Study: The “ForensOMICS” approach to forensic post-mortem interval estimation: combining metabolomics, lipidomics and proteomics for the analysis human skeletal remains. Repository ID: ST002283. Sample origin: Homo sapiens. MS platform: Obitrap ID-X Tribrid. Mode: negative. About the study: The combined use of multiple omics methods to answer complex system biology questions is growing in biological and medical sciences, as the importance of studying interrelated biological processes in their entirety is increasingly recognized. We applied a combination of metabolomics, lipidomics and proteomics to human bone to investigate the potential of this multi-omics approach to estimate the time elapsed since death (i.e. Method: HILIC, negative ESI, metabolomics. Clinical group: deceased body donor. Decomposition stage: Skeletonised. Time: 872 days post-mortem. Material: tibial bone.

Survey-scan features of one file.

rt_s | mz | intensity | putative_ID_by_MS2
320 | 873.667 | 4.9e5 |
321 | 647.484 | 7.3e5 |
327 | 745.547 | 1.3e6 | C40H78N2O8P-
331 | 564.425 | 4.0e5 |
332 | 531.440 | 9.9e5 | C34H59O4-
344 | 557.455 | 3.5e6 | C36H61O4-
344 | 603.461 | 4.9e5 | C37H63O6-
347 | 572.429 | 3.6e6 |
353 | 733.548 | 1.7e6 |
357 | 826.557 | 5.6e5 |
364 | 763.559 | 6.6e5 |
366 | 533.455 | 1.2e6 | C34H61O4-
368 | 951.230 | 5.8e5 |
368 | 952.231 | 5.7e5 |
377 | 605.476 | 7.3e5 | C37H65O6-
377 | 559.471 | 4.8e6 | C36H63O4-
381 | 533.455 | 1.2e6 | C34H61O4-
383 | 906.612 | 2.0e6 | C47H88NO15-
383 | 534.459 | 4.9e5 |
385 | 658.397 | 5.1e5 |
386 | 1173.756 | 4.7e5 |
387 | 747.563 | 4.0e7 |
387 | 815.550 | 3.5e6 |
387 | 883.537 | 8.3e5 |
387 | 687.538 | 6.6e5 |
387 | 737.535 | 5.6e5 |
387 | 877.520 | 4.5e5 |
389 | 575.466 | 4.2e5 |
395 | 773.578 | 6.6e5 | SM 36:2;O2, C41H81N2O6P [M+HCOO]-
396 | 724.607 | 5.6e5 |
396 | 714.578 | 3.7e5 |
403 | 559.471 | 7.5e6 | C36H63O4-
403 | 605.476 | 1.5e6 | C37H65O6-
403 | 627.458 | 4.4e5 |
406 | 544.448 | 2.8e6 |
406 | 571.467 | 1.8e6 |
406 | 668.454 | 1.0e6 |
406 | 554.477 | 5.8e6 | C33H64NO5-
406 | 708.612 | 1.1e6 | C43H82NO6-
406 | 698.583 | 6.0e5 |
406 | 622.464 | 4.1e5 |
407 | 828.573 | 4.1e5 |
408 | 744.561 | 7.6e5 | C41H78NO10-
408 | 509.456 | 5.9e5 | C32H61O4-
410 | 749.579 | 6.0e6 |
410 | 817.566 | 6.7e5 | C41H83N2NaO10P-
410 | 535.471 | 6.8e6 | C34H63O4-
410 | 581.476 | 1.5e6 |
410 | 1071.955 | 3.8e5 |
410 | 867.744 | 3.7e5 |
410 | 981.830 | 3.5e5 |
411 | 603.458 | 5.0e5 |
411 | 671.446 | 3.7e5 |
412 | 580.492 | 5.9e6 | C35H66NO5-
412 | 570.464 | 2.6e6 |
412 | 597.483 | 1.8e6 |
412 | 694.469 | 9.5e5 |
412 | 572.462 | 8.8e5 |
413 | 648.480 | 3.5e5 | C36H67NNaO7-
417 | 1025.249 | 6.1e5 |
418 | 761.579 | 2.3e6 |
419 | 1007.845 | 7.9e5 |
420 | 893.759 | 8.5e5 |
420 | 697.461 | 6.9e5 |
421 | 607.492 | 5.5e6 | C37H67O6-
421 | 1123.981 | 2.1e6 | C72H131O8-
421 | 629.474 | 1.6e6 | C37H66NaO6-
421 | 597.463 | 6.9e5 |
421 | 691.444 | 5.7e5 |
421 | 1145.962 | 3.7e5 | C72H130NaO8-
421 | 561.486 | 2.7e7 | C36H65O4-
424 | 720.485 | 3.8e5 |
425 | 623.498 | 2.1e6 |
426 | 596.479 | 3.1e6 |
426 | 606.508 | 2.7e6 | C37H68NO5-
427 | 556.493 | 4.2e5 | C33H66NO5-
427 | 546.464 | 3.6e5 |
428 | 491.357 | 5.9e6 |
428 | 378.917 | 3.5e5 |
429 | 377.271 | 1.1e7 |
429 | 367.242 | 2.0e6 |
429 | 873.714 | 6.2e5 |
429 | 691.534 | 4.9e5 |
429 | 871.700 | 4.8e5 |
429 | 394.261 | 9.3e5 |
429 | 416.282 | 3.8e5 |
431 | 1123.981 | 3.5e5 |
433 | 561.487 | 8.7e6 | C36H65O4-
433 | 607.492 | 2.1e6 | C37H67O6-
433 | 535.471 | 8.2e5 | C34H63O4-
433 | 659.571 | 8.4e5 |
434 | 489.393 | 6.0e5 | C31H53O4-
436 | 568.492 | 4.3e6 | C34H66NO5-
436 | 558.464 | 2.3e6 |
436 | 682.469 | 7.3e5 |
436 | 585.483 | 1.4e6 |
437 | 588.474 | 7.7e5 |
438 | 598.503 | 1.2e6 | C35H68NO6-
438 | 607.456 | 4.9e5 |
442 | 934.644 | 5.0e5 | C49H92NO15-
442 | 594.508 | 4.9e5 | C36H68NO5-
443 | 549.487 | 6.9e5 | C35H65O4-
444 | 582.508 | 4.6e5 | C35H68NO5-
446 | 561.487 | 7.3e6 | C36H65O4-
446 | 563.493 | 6.1e5 |
446 | 875.730 | 4.4e5 |
447 | 775.594 | 9.0e6 | C42H84N2O8P-
447 | 607.492 | 1.9e6 | C37H67O6-
447 | 843.581 | 1.2e6 | C43H85N2NaO10P-
447 | 911.568 | 3.9e5 |
450 | 519.404 | 4.0e5 |
453 | 801.610 | 6.8e5 | SM 38:2;O2, C43H85N2O6P [M+HCOO]-
455 | 1099.267 | 3.9e5 |
458 | 481.329 | 3.7e5 |
462 | 572.480 | 1.4e7 |
462 | 599.498 | 6.7e6 |
462 | 696.485 | 3.4e6 |
462 | 622.522 | 3.5e5 |
463 | 1110.993 | 1.7e6 |
463 | 578.555 | 3.5e5 |
464 | 582.508 | 8.8e7 | C35H68NO5-
464 | 1120.018 | 1.8e6 |
464 | 536.502 | 6.8e5 | C34H66NO3-
464 | 650.495 | 2.9e6 |
464 | 1109.989 | 2.2e6 |
464 | 621.519 | 9.7e5 |
464 | 1112.992 | 6.5e5 |
466 | 777.610 | 1.5e6 | C42H86N2O8P-
469 | 676.515 | 4.5e5 | C38H71NNaO7-
469 | 608.524 | 7.6e6 | C37H70NO5-
469 | 598.495 | 2.8e6 |
469 | 625.514 | 1.4e6 |
469 | 722.501 | 7.4e5 |
469 | 1101.012 | 6.6e5 |
472 | 1101.998 | 2.2e6 |
472 | 1127.027 | 1.8e6 |
472 | 693.460 | 1.1e6 |
472 | 677.482 | 3.6e5 |
472 | 563.502 | 5.4e7 | C36H67O4-
472 | 609.508 | 1.5e7 |
472 | 1128.013 | 8.1e6 |
472 | 537.487 | 4.6e6 | C34H65O4-
472 | 631.489 | 2.8e6 |
472 | 599.479 | 1.6e6 |
472 | 895.775 | 1.5e6 |
472 | 583.492 | 1.4e6 |
472 | 1009.861 | 1.3e6 |
472 | 1149.993 | 1.1e6 |
472 | 699.477 | 8.4e5 |
472 | 967.814 | 5.1e5 |
474 | 661.586 | 6.3e5 |
481 | 596.524 | 5.0e5 | C36H70NO5-
481 | 584.523 | 8.1e6 |
481 | 574.495 | 3.5e6 |
481 | 698.501 | 8.8e5 |
482 | 601.514 | 1.7e6 |
482 | 652.511 | 5.4e5 |
486 | 481.329 | 3.9e5 |
488 | 875.731 | 6.0e5 |
488 | 1173.286 | 3.8e5 |
490 | 596.524 | 3.9e6 | Cer 35:1;O2, C35H69NO3 [M+HCOO]-
490 | 586.495 | 2.2e6 |
490 | 613.514 | 1.2e6 |
490 | 710.501 | 4.5e5 |
490 | 853.689 | 4.3e5 |
492 | 962.675 | 4.3e5 |
493 | 584.524 | 3.5e6 |
493 | 574.495 | 1.6e6 |
493 | 601.514 | 8.0e5 |
494 | 1014.706 | 4.0e5 |
498 | 803.626 | 5.0e6 | C44H88N2O8P-
498 | 610.539 | 8.4e5 | C37H72NO5-
498 | 871.612 | 8.0e5 | C45H89N2NaO10P-
498 | 600.510 | 3.7e5 |
498 | 492.360 | 2.2e6 |
498 | 473.398 | 1.2e6 | C31H53O3-
500 | 855.656 | 4.9e6 | C47H91N2O6P [M+HCOO]-
501 | 923.643 | 7.6e5 |
502 | 829.641 | 3.4e6 | C46H90N2O8P-
502 | 897.628 | 5.9e5 | C47H91N2NaO10P-
506 | 598.539 | 4.1e5 |
513 | 724.517 | 1.2e6 |
513 | 678.526 | 9.2e5 | C38H73NNaO7-
513 | 649.550 | 3.8e5 |
514 | 610.539 | 1.6e7 | C37H72NO5-
514 | 600.511 | 6.7e6 |
514 | 627.529 | 2.9e6 |
517 | 743.581 | 1.7e6 |
517 | 843.656 | 1.4e6 | C47H92N2O8P-
519 | 653.545 | 6.1e5 |
519 | 662.571 | 5.3e5 | C41H76NO5-
519 | 636.555 | 1.9e6 | C39H74NO5-
519 | 626.526 | 1.0e6 |
521 | 817.641 | 1.3e6 | C45H90N2O8P-
521 | 829.690 | 1.1e6 |
522 | 688.586 | 4.4e5 |
525 | 591.533 | 4.9e5 | C38H71O4-
527 | 565.518 | 5.7e5 | C36H69O4-
527 | 855.705 | 2.3e6 |
527 | 708.612 | 3.6e5 |
